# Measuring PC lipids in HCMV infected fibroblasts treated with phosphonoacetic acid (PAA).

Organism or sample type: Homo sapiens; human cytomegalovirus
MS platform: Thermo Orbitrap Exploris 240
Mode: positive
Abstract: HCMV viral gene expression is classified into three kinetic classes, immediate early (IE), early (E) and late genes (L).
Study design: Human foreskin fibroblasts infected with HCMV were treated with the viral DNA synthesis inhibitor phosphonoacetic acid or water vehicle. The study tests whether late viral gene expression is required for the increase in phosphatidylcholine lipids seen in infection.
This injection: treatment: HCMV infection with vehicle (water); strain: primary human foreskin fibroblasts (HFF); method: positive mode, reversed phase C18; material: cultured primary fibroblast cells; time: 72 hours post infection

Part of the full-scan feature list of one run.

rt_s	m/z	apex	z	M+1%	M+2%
1120	546.4514	1.7e5	-	-	-
1120	705.4206	9.6e4	-	-	-
1120	733.4514	8.5e4	-	-	-
1120	241.2218	7.6e4	-	-	-
1120	485.4675	7.3e4	-	-	-
1120	489.3129	6.3e4	-	-	-
1121	546.4149	1.8e5	-	-	-
1121	422.3265	9.3e4	-	-	-
1122	467.4935	9.9e4	-	-	-
1122	712.4863	9.9e4	-	-	-
1123	540.4464	8.2e4	-	-	-
1124	372.3190	1.1e5	-	-	-
1124	213.2043	8.4e4	-	-	-
1124	804.6045	6.8e4	-	-	-
1126	300.0722	9.6e4	-	-	-
1126	547.4185	8.8e4	-	-	-
1126	512.4153	8.4e4	-	-	-
1126	266.2227	7.2e4	-	-	-
1126	556.2546	6.6e4	-	-	-
1127	506.3838	7.0e5	-	-	-
1127	556.4416	8.2e4	-	-	-
1127	304.2287	8.1e4	-	-	-
1128	561.4337	6.9e4	-	-	-
1128	612.1824	6.6e4	-	-	-
1129	496.4198	9.3e4	-	-	-
1129	207.1856	8.1e4	-	-	-
1129	431.2375	7.9e4	-	-	-
1129	707.4909	7.6e4	-	-	-
1129	445.1196	6.3e4	-	-	-
1130	574.4461	8.2e4	-	-	-
1130	262.1519	7.2e4	-	-	-
1131	221.1172	7.6e4	-	-	-
1131	908.2574	7.0e4	-	-	-
1131	578.4409	6.5e4	-	-	-
1131	485.4673	6.2e4	-	-	-
1132	610.6244	7.2e4	-	-	-
1134	590.4776	1.5e5	-	-	-
1134	680.7026	7.5e4	-	-	-
1134	476.3735	6.6e4	-	-	-
1134	438.3786	1.3e5	-	-	-
